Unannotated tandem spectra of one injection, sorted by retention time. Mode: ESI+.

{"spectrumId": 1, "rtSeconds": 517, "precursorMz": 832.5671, "msms": [[127.035, 8], [143.074, 8], [155.010, 13], [196.139, 8], [216.066, 9], [216.119, 8], [227.192, 8], [233.740, 8], [256.206, 11], [268.263, 10], [272.164, 9], [277.219, 11], [299.257, 100], [300.258, 25], [302.312, 13], [310.180, 9], [357.277, 33], [358.283, 11], [379.221, 12], [383.330, 32], [384.332, 10], [385.338, 15], [393.262, 52], [394.262, 17], [415.299, 10], [422.266, 33], [437.196, 14], [439.356, 20], [440.276, 98], [441.185, 12], [441.275, 29], [443.318, 11], [489.286, 14], [507.289, 9], [819.393, 8], [830.513, 9]]}

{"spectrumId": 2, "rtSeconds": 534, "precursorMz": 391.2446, "msms": [[96.091, 12], [100.078, 10], [100.970, 10], [123.073, 11], [133.098, 11], [145.048, 10], [153.972, 10], [154.051, 16], [160.071, 12], [163.152, 13], [173.131, 12], [180.104, 11], [199.149, 11], [206.169, 13], [228.101, 11], [229.070, 10], [233.081, 13], [233.187, 10], [236.184, 15], [239.067, 14], [243.076, 14], [269.097, 10], [280.058, 10], [300.996, 12], [301.997, 11], [307.103, 12], [329.112, 11], [329.693, 12], [331.133, 10], [342.060, 11], [347.193, 10], [355.267, 16], [367.173, 11], [368.209, 11], [375.299, 10], [391.242, 100]]}

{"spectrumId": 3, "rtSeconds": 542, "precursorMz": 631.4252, "msms": [[102.082, 10], [109.100, 11], [120.082, 10], [129.109, 9], [146.130, 11], [153.051, 9], [180.102, 10], [184.077, 9], [207.007, 12], [225.076, 10], [228.056, 10], [243.020, 9], [243.088, 17], [261.108, 14], [272.092, 9], [305.260, 10], [325.165, 11], [329.142, 10], [333.203, 14], [335.189, 100], [336.198, 14], [337.194, 9], [337.232, 19], [345.207, 9], [353.204, 50], [354.201, 24], [359.239, 9], [389.652, 10], [418.130, 10], [418.736, 10], [457.724, 9], [459.329, 10], [521.746, 10], [583.260, 9], [624.897, 11], [629.400, 9]]}

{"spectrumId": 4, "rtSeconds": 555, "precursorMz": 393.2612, "msms": [[91.052, 13], [93.070, 8], [109.105, 6], [111.122, 8], [115.953, 7], [121.102, 7], [123.115, 6], [131.086, 7], [146.106, 7], [155.070, 6], [163.035, 6], [174.087, 7], [179.974, 6], [197.124, 9], [197.168, 7], [200.155, 7], [203.782, 7], [210.968, 8], [216.078, 6], [227.066, 7], [229.066, 8], [250.096, 7], [279.086, 8], [298.069, 7], [308.188, 7], [310.124, 7], [319.210, 7], [333.148, 9], [334.155, 7], [335.186, 20], [351.162, 9], [353.201, 9], [365.176, 7], [375.340, 7], [391.250, 9], [393.262, 100]]}

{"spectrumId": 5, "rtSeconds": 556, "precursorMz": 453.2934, "msms": [[110.021, 14], [119.087, 12], [123.114, 12], [137.132, 15], [149.103, 16], [153.024, 12], [156.048, 14], [159.115, 30], [161.134, 12], [165.095, 18], [175.158, 13], [175.185, 12], [197.911, 12], [198.065, 13], [200.921, 18], [201.166, 13], [203.180, 25], [209.128, 14], [233.160, 15], [243.070, 13], [282.273, 18], [287.104, 13], [289.785, 12], [311.267, 14], [313.272, 21], [319.129, 13], [319.233, 14], [327.229, 12], [332.660, 12], [335.188, 32], [366.258, 20], [367.265, 19], [387.149, 14], [397.309, 17], [435.279, 26], [453.296, 100]]}

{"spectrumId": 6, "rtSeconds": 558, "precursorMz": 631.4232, "msms": [[107.051, 9], [133.137, 8], [155.070, 13], [177.166, 9], [177.788, 8], [196.956, 8], [206.108, 9], [249.207, 8], [259.164, 8], [289.105, 8], [307.055, 8], [316.850, 10], [317.177, 60], [318.186, 15], [319.220, 23], [320.188, 10], [327.291, 11], [331.222, 16], [334.166, 14], [335.130, 16], [335.188, 100], [336.193, 29], [337.273, 9], [353.197, 76], [354.203, 15], [355.208, 11], [358.175, 9], [373.235, 9], [451.257, 9], [458.260, 8], [473.330, 8], [482.809, 9], [484.680, 9], [491.231, 9], [544.393, 12], [565.302, 9]]}

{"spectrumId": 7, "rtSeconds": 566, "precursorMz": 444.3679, "msms": [[105.068, 12], [118.037, 11], [119.086, 25], [122.094, 12], [131.082, 13], [137.130, 11], [144.105, 26], [145.050, 25], [147.117, 13], [148.118, 12], [158.116, 12], [159.113, 16], [161.129, 12], [163.078, 12], [166.083, 14], [169.109, 13], [171.068, 15], [185.133, 12], [198.919, 16], [201.166, 13], [205.124, 14], [211.148, 15], [224.123, 14], [237.098, 12], [244.134, 12], [247.243, 12], [279.123, 12], [299.055, 16], [310.169, 12], [333.172, 13], [347.130, 12], [351.185, 15], [367.282, 22], [401.181, 12], [425.343, 14], [444.367, 100]]}

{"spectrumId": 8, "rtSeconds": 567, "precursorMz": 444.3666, "msms": [[76.927, 8], [120.086, 8], [135.117, 9], [136.927, 9], [144.101, 26], [145.049, 21], [145.098, 13], [149.137, 9], [160.087, 9], [162.107, 9], [165.094, 29], [175.161, 9], [180.099, 8], [198.144, 9], [201.160, 11], [203.107, 8], [204.125, 12], [205.123, 8], [219.104, 8], [226.169, 8], [229.192, 10], [239.149, 8], [241.195, 8], [242.116, 12], [243.175, 8], [244.184, 8], [247.239, 14], [257.149, 10], [279.135, 11], [282.235, 8], [351.198, 8], [366.225, 8], [383.158, 9], [425.341, 11], [426.725, 8], [444.368, 100]]}

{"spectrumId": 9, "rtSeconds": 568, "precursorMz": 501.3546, "msms": [[92.049, 6], [95.085, 6], [119.087, 6], [126.053, 6], [145.000, 7], [153.098, 6], [165.131, 5], [172.125, 6], [173.133, 6], [185.098, 6], [199.172, 5], [203.141, 7], [210.133, 5], [217.126, 6], [233.197, 6], [238.103, 7], [239.107, 6], [264.186, 6], [273.061, 6], [276.200, 6], [294.216, 6], [306.123, 8], [314.275, 6], [320.148, 19], [338.153, 8], [339.158, 8], [341.221, 5], [380.206, 15], [381.197, 7], [398.312, 6], [406.185, 8], [410.660, 7], [413.259, 6], [499.332, 7], [499.371, 15], [501.354, 100]]}

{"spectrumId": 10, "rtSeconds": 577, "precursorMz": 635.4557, "msms": [[225.075, 4], [243.089, 5], [261.099, 7], [317.208, 5], [319.193, 16], [337.205, 78], [338.209, 15], [339.199, 8], [344.256, 8], [355.216, 100], [356.220, 17], [373.225, 9], [635.459, 9]]}

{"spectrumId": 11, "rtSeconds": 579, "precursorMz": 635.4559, "msms": [[225.081, 5], [243.088, 10], [261.102, 6], [319.192, 9], [337.204, 69], [338.208, 17], [339.192, 10], [344.255, 5], [355.215, 100], [356.219, 20], [373.224, 11], [635.458, 10]]}

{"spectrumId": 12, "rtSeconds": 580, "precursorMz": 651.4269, "msms": [[107.086, 5], [109.103, 5], [149.905, 5], [155.066, 5], [167.036, 5], [174.985, 5], [175.115, 5], [184.136, 5], [185.000, 5], [193.088, 5], [196.140, 5], [211.039, 5], [253.189, 5], [259.059, 9], [299.137, 5], [311.087, 5], [316.117, 6], [321.239, 8], [334.167, 7], [335.167, 75], [336.171, 13], [340.141, 5], [351.179, 15], [351.231, 7], [352.244, 9], [353.177, 100], [354.178, 28], [355.178, 25], [357.204, 7], [357.277, 6], [429.184, 5], [464.378, 7], [497.223, 5], [531.310, 5], [541.327, 6], [607.392, 5]]}

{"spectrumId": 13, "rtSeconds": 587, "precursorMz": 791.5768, "msms": [[112.854, 6], [169.031, 6], [211.116, 7], [235.165, 5], [266.106, 5], [284.161, 5], [285.128, 6], [286.135, 5], [317.206, 24], [321.241, 100], [322.243, 10], [323.239, 5], [337.209, 6], [339.177, 6], [340.177, 5], [352.076, 5], [354.045, 5], [355.230, 7], [359.180, 6], [361.242, 5], [374.193, 5], [396.297, 6], [404.728, 5], [415.259, 5], [427.288, 5], [457.284, 5], [459.167, 5], [472.167, 5], [472.323, 5], [493.275, 7], [593.307, 5], [613.678, 6], [620.775, 5], [641.377, 6], [729.515, 5], [734.737, 5]]}

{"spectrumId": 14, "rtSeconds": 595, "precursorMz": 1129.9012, "msms": [[149.132, 5], [323.273, 5], [341.284, 14], [359.295, 100], [360.298, 22]]}

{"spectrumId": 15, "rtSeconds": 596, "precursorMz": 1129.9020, "msms": [[177.164, 4], [195.137, 5], [209.153, 4], [249.185, 6], [323.274, 6], [341.283, 17], [342.286, 6], [359.295, 100], [360.298, 30], [361.301, 5]]}

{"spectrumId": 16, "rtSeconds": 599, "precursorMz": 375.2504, "msms": [[105.070, 7], [109.064, 9], [109.100, 14], [121.101, 12], [131.094, 8], [133.104, 14], [135.118, 11], [147.109, 8], [150.141, 9], [153.063, 8], [161.135, 22], [188.928, 8], [191.092, 8], [195.144, 8], [201.148, 10], [215.181, 11], [216.192, 8], [217.080, 8], [218.102, 8], [221.163, 8], [289.095, 8], [295.193, 8], [308.300, 8], [317.186, 8], [323.270, 8], [330.051, 8], [333.204, 9], [335.195, 12], [336.187, 12], [337.167, 7], [353.199, 14], [355.262, 14], [356.263, 8], [357.281, 11], [359.286, 10], [375.249, 100]]}

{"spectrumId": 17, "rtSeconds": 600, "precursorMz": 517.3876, "msms": [[95.084, 20], [119.084, 22], [121.098, 19], [126.053, 23], [127.113, 14], [135.082, 13], [140.064, 21], [147.118, 13], [148.078, 13], [158.016, 15], [163.113, 13], [163.148, 17], [166.098, 17], [173.092, 25], [184.077, 14], [187.151, 13], [189.130, 14], [201.160, 13], [205.161, 20], [223.169, 23], [229.153, 14], [231.169, 14], [236.168, 13], [289.146, 18], [301.145, 16], [316.209, 13], [342.182, 14], [359.301, 14], [381.261, 13], [413.200, 15], [415.258, 26], [421.362, 16], [433.262, 18], [442.331, 13], [515.368, 20], [517.387, 100]]}

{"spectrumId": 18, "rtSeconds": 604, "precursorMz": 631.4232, "msms": [[113.988, 7], [140.943, 10], [141.060, 7], [145.089, 13], [151.149, 7], [163.146, 10], [166.128, 7], [169.028, 8], [172.136, 7], [190.123, 9], [201.157, 7], [203.185, 9], [235.115, 8], [236.121, 7], [244.228, 7], [307.164, 8], [314.180, 8], [319.226, 37], [320.228, 10], [332.231, 9], [335.126, 36], [335.190, 75], [335.250, 9], [336.191, 23], [337.197, 9], [339.188, 8], [342.362, 8], [351.159, 12], [353.201, 100], [354.202, 33], [355.222, 10], [357.172, 12], [359.297, 7], [371.207, 12], [453.227, 7], [629.423, 9]]}

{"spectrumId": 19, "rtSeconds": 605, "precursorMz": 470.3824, "msms": [[89.935, 10], [91.054, 9], [95.085, 24], [97.101, 15], [101.038, 10], [101.949, 12], [109.099, 28], [117.978, 9], [120.093, 9], [123.115, 21], [133.096, 14], [143.085, 9], [145.108, 16], [149.064, 9], [159.120, 16], [161.132, 9], [162.138, 10], [163.083, 10], [183.111, 9], [216.154, 10], [249.260, 12], [253.193, 8], [267.270, 17], [290.120, 9], [297.061, 12], [319.231, 12], [335.190, 9], [355.112, 10], [391.274, 10], [393.151, 9], [408.331, 14], [431.221, 14], [432.227, 10], [433.328, 10], [454.333, 10], [470.384, 100]]}

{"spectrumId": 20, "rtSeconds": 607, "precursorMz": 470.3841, "msms": [[49.983, 13], [82.976, 13], [95.084, 37], [109.101, 24], [121.100, 19], [123.118, 20], [125.133, 13], [135.117, 13], [144.104, 21], [145.046, 19], [151.148, 13], [161.099, 13], [173.134, 16], [175.116, 14], [176.933, 15], [187.101, 15], [189.124, 15], [189.161, 17], [193.120, 14], [197.099, 13], [203.147, 13], [205.195, 13], [215.147, 13], [267.269, 21], [268.270, 14], [277.181, 21], [318.192, 13], [319.217, 14], [335.185, 15], [353.193, 29], [371.007, 13], [405.388, 15], [413.210, 15], [445.260, 14], [453.333, 16], [470.382, 100]]}

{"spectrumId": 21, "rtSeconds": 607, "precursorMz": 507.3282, "msms": [[103.038, 11], [110.106, 10], [138.046, 11], [150.102, 11], [161.162, 12], [169.028, 9], [170.979, 17], [175.149, 18], [200.101, 21], [203.112, 10], [204.023, 10], [204.083, 10], [213.013, 9], [256.279, 11], [260.134, 9], [271.139, 10], [273.106, 11], [273.179, 9], [275.200, 9], [287.108, 10], [291.907, 9], [292.195, 18], [309.291, 9], [317.182, 9], [331.207, 9], [353.196, 16], [372.176, 9], [373.239, 9], [388.236, 10], [414.395, 9], [415.248, 9], [428.341, 9], [449.251, 14], [462.401, 13], [505.326, 9], [507.329, 100]]}

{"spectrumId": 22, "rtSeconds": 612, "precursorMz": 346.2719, "msms": [[76.969, 6], [119.024, 8], [123.080, 6], [124.106, 7], [133.112, 8], [137.093, 8], [147.112, 7], [149.105, 8], [151.119, 9], [177.023, 7], [189.956, 7], [195.067, 6], [197.085, 9], [197.110, 7], [201.168, 7], [207.055, 8], [213.079, 7], [216.102, 8], [219.063, 6], [228.092, 9], [233.986, 9], [240.153, 7], [242.154, 7], [245.076, 8], [267.164, 8], [271.198, 6], [285.181, 6], [312.200, 8], [317.177, 18], [329.289, 7], [331.160, 7], [335.184, 13], [336.188, 6], [339.224, 8], [339.272, 7], [346.270, 100]]}

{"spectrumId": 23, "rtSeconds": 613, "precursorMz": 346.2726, "msms": [[110.974, 4], [118.896, 4], [119.080, 3], [123.116, 4], [124.095, 4], [124.141, 4], [131.088, 4], [134.095, 4], [149.133, 4], [152.123, 4], [160.019, 4], [176.109, 4], [186.059, 4], [208.061, 4], [215.182, 4], [217.073, 4], [248.098, 4], [248.890, 5], [265.137, 4], [273.143, 4], [275.249, 4], [281.144, 4], [287.239, 4], [295.149, 4], [305.121, 4], [306.714, 5], [315.178, 4], [317.177, 18], [318.186, 4], [322.204, 4], [329.203, 4], [335.137, 4], [335.192, 13], [336.186, 4], [340.654, 5], [346.270, 100]]}

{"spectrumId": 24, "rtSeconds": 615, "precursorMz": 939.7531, "msms": [[339.220, 18], [357.231, 35], [358.234, 7], [375.242, 13], [639.487, 100], [640.490, 37], [641.492, 9]]}

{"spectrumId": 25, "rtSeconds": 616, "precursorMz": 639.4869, "msms": [[135.118, 6], [319.224, 11], [321.210, 33], [337.178, 4], [337.275, 4], [339.220, 92], [340.225, 19], [341.220, 8], [346.271, 13], [347.270, 7], [357.230, 100], [358.234, 28], [359.239, 4], [375.242, 56], [376.243, 10], [639.486, 35]]}

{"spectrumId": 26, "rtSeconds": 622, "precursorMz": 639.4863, "msms": [[109.099, 6], [168.112, 5], [189.165, 5], [203.075, 6], [206.095, 5], [227.120, 6], [233.175, 6], [235.982, 5], [257.085, 5], [277.215, 6], [283.263, 6], [289.122, 7], [311.719, 6], [315.157, 5], [321.209, 26], [322.217, 8], [323.204, 9], [323.256, 9], [333.156, 5], [338.255, 5], [339.220, 100], [339.289, 6], [340.223, 28], [341.140, 6], [341.763, 7], [357.232, 98], [358.231, 18], [359.236, 14], [375.239, 35], [376.245, 13], [377.239, 6], [383.656, 6], [437.127, 5], [500.335, 6], [570.147, 6], [639.484, 33]]}

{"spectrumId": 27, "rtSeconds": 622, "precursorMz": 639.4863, "msms": [[112.143, 4], [123.084, 4], [139.106, 4], [189.171, 6], [197.132, 5], [269.161, 5], [285.164, 4], [319.228, 4], [321.210, 21], [322.212, 10], [335.171, 5], [339.219, 98], [339.289, 6], [340.224, 14], [341.210, 9], [342.202, 4], [343.221, 8], [346.266, 9], [356.218, 4], [357.230, 100], [357.295, 8], [358.233, 41], [359.232, 5], [363.291, 5], [374.996, 4], [375.243, 25], [376.253, 7], [488.257, 4], [637.399, 5], [639.488, 16]]}

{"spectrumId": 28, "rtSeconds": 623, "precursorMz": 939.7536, "msms": [[339.220, 20], [340.223, 5], [357.229, 46], [358.234, 6], [375.241, 15], [639.486, 100], [640.489, 39], [641.491, 10]]}

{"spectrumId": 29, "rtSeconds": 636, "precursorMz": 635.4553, "msms": [[321.240, 14], [322.242, 6], [337.207, 60], [338.210, 24], [339.202, 6], [355.215, 100], [356.217, 17], [373.227, 46], [374.231, 11], [633.401, 4], [635.457, 31]]}

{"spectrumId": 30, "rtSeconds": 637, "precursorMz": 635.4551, "msms": [[321.241, 30], [322.240, 6], [336.124, 6], [337.207, 63], [338.208, 11], [339.191, 4], [355.215, 100], [356.220, 16], [356.301, 5], [373.169, 6], [373.227, 42], [374.231, 11], [375.226, 4], [635.454, 32]]}

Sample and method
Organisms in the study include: Homo sapiens, Rattus norvegicus
Acquired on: maXis
Preparation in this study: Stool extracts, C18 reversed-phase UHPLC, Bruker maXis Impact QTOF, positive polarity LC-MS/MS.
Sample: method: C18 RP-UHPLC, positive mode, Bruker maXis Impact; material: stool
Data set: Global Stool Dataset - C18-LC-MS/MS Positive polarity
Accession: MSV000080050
